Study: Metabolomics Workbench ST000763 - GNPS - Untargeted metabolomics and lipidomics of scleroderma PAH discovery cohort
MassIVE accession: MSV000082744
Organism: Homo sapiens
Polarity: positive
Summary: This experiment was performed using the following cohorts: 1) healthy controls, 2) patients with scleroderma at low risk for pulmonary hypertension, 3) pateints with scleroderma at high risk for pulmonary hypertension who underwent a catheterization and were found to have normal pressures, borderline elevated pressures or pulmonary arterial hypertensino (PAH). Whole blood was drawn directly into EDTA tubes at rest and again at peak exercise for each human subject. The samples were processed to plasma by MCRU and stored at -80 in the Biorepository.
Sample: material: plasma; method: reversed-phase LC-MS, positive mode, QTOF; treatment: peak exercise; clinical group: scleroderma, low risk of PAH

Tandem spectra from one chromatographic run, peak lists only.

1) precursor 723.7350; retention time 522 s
{"data": [[723.731, 1000], [706.496, 34], [663.454, 22], [663.423, 8], [636.630, 66], [624.628, 19], [618.620, 156], [608.566, 18], [600.602, 11], [369.346, 7], [282.280, 6], [264.269, 19], [250.254, 14], [238.255, 6], [88.113, 237]]}

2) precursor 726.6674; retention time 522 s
{"data": [[726.658, 1000], [709.629, 14], [709.593, 10], [691.591, 9], [685.447, 9], [668.604, 18], [658.622, 41], [523.471, 8], [480.413, 29], [371.359, 7], [370.367, 24], [369.345, 36], [355.328, 13], [310.320, 14], [310.300, 27], [308.289, 28], [191.179, 17], [89.119, 10], [88.113, 232]]}

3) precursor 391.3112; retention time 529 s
{"data": [[279.160, 84], [261.150, 27], [167.034, 143], [149.023, 1000], [113.134, 26], [71.087, 34], [57.073, 21]]}

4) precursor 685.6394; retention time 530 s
{"data": [[685.630, 1000], [683.430, 8], [668.590, 8], [667.683, 23], [667.639, 16], [667.602, 9], [650.598, 145], [629.590, 8], [580.530, 7], [517.530, 9], [483.776, 5], [468.414, 6], [442.368, 15], [440.376, 11], [412.338, 20], [411.360, 6], [388.370, 5], [387.370, 5], [387.349, 21], [386.349, 19], [386.333, 5], [384.332, 6], [370.359, 18], [369.360, 11], [369.349, 12], [302.291, 7], [295.124, 5], [294.151, 5], [193.191, 5], [88.110, 5]]}

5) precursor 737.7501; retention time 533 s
{"data": [[737.747, 1000], [735.392, 11], [702.576, 12], [650.643, 164], [632.633, 358], [614.621, 28], [264.269, 61], [88.114, 543]]}

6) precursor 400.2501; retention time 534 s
{"data": [[400.250, 521], [383.365, 22], [383.273, 65], [271.153, 103], [220.909, 24], [102.127, 22], [88.113, 1000]]}

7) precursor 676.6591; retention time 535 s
{"data": [[676.650, 1000], [659.662, 18], [658.650, 906], [640.641, 93], [628.636, 24], [616.175, 20], [292.299, 44], [290.282, 20], [282.279, 23], [264.269, 155], [262.254, 36]]}

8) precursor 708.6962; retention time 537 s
{"data": [[708.696, 1000], [691.726, 85], [691.644, 19], [691.582, 33], [691.549, 19], [690.675, 17], [690.587, 28], [673.709, 25], [673.608, 94], [673.549, 26], [663.449, 29], [650.642, 28], [632.638, 16], [631.547, 18], [603.537, 32], [593.531, 16], [549.490, 512], [547.467, 18], [521.453, 25], [465.402, 18], [463.378, 53], [437.363, 90], [435.348, 127], [411.348, 37], [409.369, 29], [409.330, 77], [407.315, 26], [385.349, 44], [370.351, 17], [367.333, 21], [361.312, 35], [339.290, 18], [337.271, 17], [313.278, 19], [88.113, 54], [59.063, 62]]}

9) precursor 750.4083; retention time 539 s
{"data": [[750.407, 191], [709.381, 1000], [88.113, 21]]}

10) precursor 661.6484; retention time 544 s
{"data": [[661.654, 242], [644.601, 41], [626.609, 1000], [369.358, 40], [360.352, 89], [346.343, 85], [293.211, 93]]}

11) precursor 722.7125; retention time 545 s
{"data": [[722.711, 1000], [720.416, 6], [705.500, 10], [704.719, 5], [704.688, 26], [687.619, 14], [686.669, 7], [664.671, 5], [646.649, 33], [623.644, 6], [607.586, 8], [607.560, 18], [563.498, 8], [549.484, 8], [540.537, 8], [535.481, 12], [522.511, 9], [521.449, 21], [505.427, 7], [479.428, 11], [465.393, 6], [451.374, 16], [425.370, 6], [423.357, 9], [369.356, 9], [339.292, 6], [313.268, 7], [264.265, 7], [102.130, 6], [59.063, 79]]}

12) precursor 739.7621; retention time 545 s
{"data": [[739.765, 1000], [737.244, 19], [722.628, 16], [722.592, 16], [721.721, 34], [721.691, 34], [721.653, 16], [704.716, 32], [704.580, 110], [704.541, 16], [680.490, 20], [652.659, 182], [647.639, 19], [634.649, 63], [581.528, 37], [483.340, 17], [434.294, 17], [433.297, 18], [369.352, 15], [88.114, 205]]}

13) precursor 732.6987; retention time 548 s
{"data": [[732.697, 1000], [715.716, 6], [697.628, 6], [184.074, 12], [88.113, 135]]}

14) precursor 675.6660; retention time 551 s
{"data": [[675.664, 189], [658.639, 80], [640.627, 1000], [638.586, 20], [360.352, 562]]}

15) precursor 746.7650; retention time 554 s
{"data": [[729.700, 35], [711.675, 27], [686.631, 182], [680.625, 300], [668.486, 20], [664.648, 47], [640.626, 35], [339.289, 31], [102.130, 78], [89.117, 146], [88.114, 1000], [88.079, 40]]}

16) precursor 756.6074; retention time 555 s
{"data": [[756.609, 1000], [696.587, 322], [525.478, 9], [397.291, 21], [337.243, 174], [100.113, 11]]}

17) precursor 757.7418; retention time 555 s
{"data": [[757.745, 1000], [697.591, 197], [696.591, 20], [524.477, 5], [417.306, 6], [397.303, 7], [338.247, 60], [337.243, 64], [100.113, 241], [83.087, 12]]}

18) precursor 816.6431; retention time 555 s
{"data": [[816.639, 231], [757.598, 26], [756.608, 1000], [696.584, 210], [337.240, 53]]}

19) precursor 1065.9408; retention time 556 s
{"data": [[1048.859, 114], [1048.825, 37], [681.630, 20], [680.620, 27], [675.667, 332], [658.654, 21], [658.631, 27], [640.631, 748], [639.620, 29], [392.282, 28], [391.284, 1000], [360.357, 41], [310.307, 21], [282.273, 20], [279.158, 71], [261.146, 49], [167.033, 36], [149.024, 92]]}

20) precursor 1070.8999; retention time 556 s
{"data": [[1070.891, 1000], [969.862, 14], [680.618, 617], [413.267, 506]]}

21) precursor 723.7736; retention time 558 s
{"data": [[723.771, 1000], [721.453, 7], [706.775, 5], [706.725, 12], [706.651, 14], [706.625, 9], [705.706, 8], [688.633, 108], [678.686, 6], [665.653, 10], [664.463, 6], [663.586, 12], [663.558, 10], [663.454, 46], [660.673, 9], [660.653, 7], [636.666, 97], [618.653, 17], [608.575, 23], [608.552, 8], [578.518, 8], [452.416, 7], [424.387, 17], [423.384, 11], [340.295, 20], [339.287, 17], [88.113, 257], [59.062, 13]]}

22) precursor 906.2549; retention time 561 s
{"data": [[906.260, 1000], [889.688, 6], [889.237, 13], [818.796, 7], [503.110, 16], [429.090, 146], [415.036, 7], [369.126, 5], [355.071, 102], [341.019, 33], [295.107, 8], [281.052, 23], [267.002, 8], [221.084, 28], [207.033, 9]]}

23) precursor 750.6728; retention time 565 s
{"data": [[750.668, 1000], [733.774, 13], [733.657, 8], [733.617, 9], [732.726, 37], [715.663, 6], [715.587, 22], [714.726, 6], [709.378, 10], [577.518, 21], [575.500, 23], [563.505, 10], [561.484, 10], [549.490, 77], [540.538, 7], [535.466, 7], [533.447, 6], [522.522, 16], [521.455, 17], [507.441, 42], [505.429, 20], [494.499, 9], [493.421, 49], [491.422, 9], [479.408, 49], [477.397, 54], [465.394, 7], [463.381, 6], [453.395, 24], [451.378, 29], [445.306, 10], [339.292, 7], [88.114, 130]]}

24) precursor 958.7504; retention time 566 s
{"data": [[958.750, 1000], [941.737, 38], [941.705, 26], [923.915, 11], [923.797, 7], [851.533, 6], [671.499, 10], [659.457, 6], [649.520, 167], [647.503, 98], [645.497, 9], [623.496, 18], [615.494, 6], [613.484, 27], [339.295, 7], [337.282, 5], [88.113, 30]]}

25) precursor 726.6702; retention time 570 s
{"data": [[726.665, 1000], [708.708, 18], [708.567, 10], [691.635, 15], [585.535, 6], [551.509, 10], [537.490, 19], [523.469, 28], [509.455, 125], [495.444, 99], [481.426, 258], [467.411, 119], [453.431, 5], [453.392, 78], [439.383, 19], [326.325, 7], [285.238, 5], [211.204, 5], [88.113, 57]]}

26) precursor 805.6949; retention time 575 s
{"data": [[805.701, 1000], [788.773, 27], [788.659, 31], [787.784, 18], [787.762, 32], [787.675, 16], [770.780, 9], [752.773, 10], [746.486, 35], [745.647, 18], [745.610, 18], [745.534, 16], [745.489, 39], [743.485, 10], [727.605, 20], [723.623, 47], [688.708, 10], [667.497, 22], [622.482, 10], [604.533, 17], [602.535, 14], [599.514, 9], [577.526, 19], [560.478, 20], [549.405, 19], [548.478, 24], [507.428, 9], [506.415, 18], [505.422, 26], [504.510, 11], [504.400, 9], [415.276, 80], [414.271, 159], [413.270, 102], [265.264, 13], [59.063, 47]]}

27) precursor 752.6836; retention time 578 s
{"data": [[752.679, 1000], [717.675, 6], [577.520, 137], [563.506, 51], [551.501, 10], [549.490, 26], [537.480, 9], [535.475, 34], [523.469, 10], [521.457, 40], [509.459, 47], [507.441, 73], [495.443, 39], [493.424, 61], [481.424, 78], [479.408, 186], [467.416, 31], [465.399, 12], [453.395, 114], [313.275, 6], [88.113, 66]]}

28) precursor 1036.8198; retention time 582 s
{"data": [[1019.763, 116], [1018.902, 331], [1018.864, 92], [976.702, 90], [951.723, 74], [898.722, 239], [872.711, 128], [647.528, 74], [647.499, 230], [88.113, 1000]]}

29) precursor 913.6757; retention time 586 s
{"data": [[913.668, 1000], [910.809, 7], [896.744, 78], [626.527, 12], [625.509, 6], [616.501, 8], [614.483, 17], [613.486, 6], [604.539, 71], [603.530, 31], [602.522, 214], [601.520, 90], [600.509, 12], [576.499, 7], [88.113, 32]]}

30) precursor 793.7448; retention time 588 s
{"data": [[791.170, 27], [776.682, 125], [604.537, 400], [603.532, 129], [578.523, 53], [577.521, 23], [576.506, 691], [575.502, 251], [550.490, 484], [549.486, 171], [548.474, 772], [547.472, 329], [522.459, 860], [521.455, 454], [520.443, 568], [519.439, 299], [496.445, 370], [495.441, 217], [494.428, 1000], [493.425, 668]]}

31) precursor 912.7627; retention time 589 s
{"data": [[912.776, 1000], [909.839, 6], [897.756, 6], [897.698, 12], [895.736, 70], [894.818, 7], [877.714, 9], [849.570, 6], [833.535, 8], [819.511, 7], [627.532, 6], [625.543, 11], [625.516, 39], [623.513, 5], [615.501, 7], [613.500, 9], [613.476, 8], [603.532, 176], [601.519, 90], [599.501, 10], [597.489, 9], [591.500, 6], [577.516, 147], [575.504, 20], [523.473, 8], [339.287, 10], [88.114, 63]]}

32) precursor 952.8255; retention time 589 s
{"data": [[952.821, 1000], [949.661, 10], [935.748, 12], [935.731, 47], [935.691, 31], [934.848, 10], [934.774, 22], [905.627, 32], [899.687, 10], [893.623, 21], [892.713, 7], [887.586, 9], [875.601, 47], [867.701, 26], [863.561, 26], [863.520, 7], [845.588, 12], [845.544, 103], [650.515, 8], [648.498, 14], [639.300, 20], [627.500, 18], [621.285, 48], [595.487, 8], [593.278, 10], [593.249, 10], [575.504, 6], [573.462, 14], [291.237, 6], [102.129, 144], [101.109, 8], [100.113, 14], [88.113, 17]]}

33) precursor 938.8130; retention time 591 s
{"data": [[938.808, 1000], [921.751, 26], [920.832, 5], [651.535, 8], [639.495, 10], [627.530, 19], [625.518, 19], [623.500, 15], [617.512, 7], [603.534, 114], [601.521, 7], [599.489, 6], [575.507, 8], [549.487, 25], [339.287, 5], [88.113, 112]]}

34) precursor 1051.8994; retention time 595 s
{"data": [[1051.915, 1000], [1016.852, 18], [1000.805, 11], [998.837, 5], [984.788, 5], [984.751, 5], [795.669, 18], [769.658, 10], [184.073, 108]]}

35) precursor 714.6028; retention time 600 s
{"data": [[714.599, 615], [579.471, 36], [512.454, 27], [385.358, 20], [385.343, 43], [369.351, 1000], [367.337, 124], [287.274, 29], [259.243, 22], [243.213, 22], [161.132, 48], [149.130, 25], [147.118, 22], [135.120, 32], [133.101, 23]]}

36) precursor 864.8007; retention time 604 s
{"data": [[864.794, 1000], [847.723, 17], [605.548, 45], [577.521, 61], [575.505, 7], [551.502, 28], [549.490, 13], [88.114, 266]]}

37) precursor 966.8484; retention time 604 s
{"data": [[966.844, 1000], [949.789, 11], [664.497, 7], [603.542, 7], [576.511, 8], [391.171, 5], [373.215, 8], [88.114, 147]]}

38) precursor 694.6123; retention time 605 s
{"data": [[694.611, 412], [677.589, 97], [579.533, 1000], [485.397, 25], [457.360, 35], [417.334, 24], [407.256, 20]]}

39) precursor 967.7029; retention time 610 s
{"data": [[967.697, 1000], [950.783, 47], [685.427, 57], [578.519, 57], [577.519, 37], [89.116, 77], [88.113, 753]]}

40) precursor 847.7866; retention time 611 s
{"data": [[845.051, 25], [830.730, 285], [812.718, 100], [604.538, 88], [603.534, 28], [602.519, 147], [601.518, 56], [578.521, 144], [577.517, 70], [576.505, 486], [575.501, 233], [574.489, 1000], [573.487, 529], [552.505, 552], [551.503, 307], [550.490, 450], [549.486, 248], [548.474, 256], [547.470, 133], [524.474, 22], [314.278, 32], [313.274, 55], [262.225, 29], [261.221, 54]]}
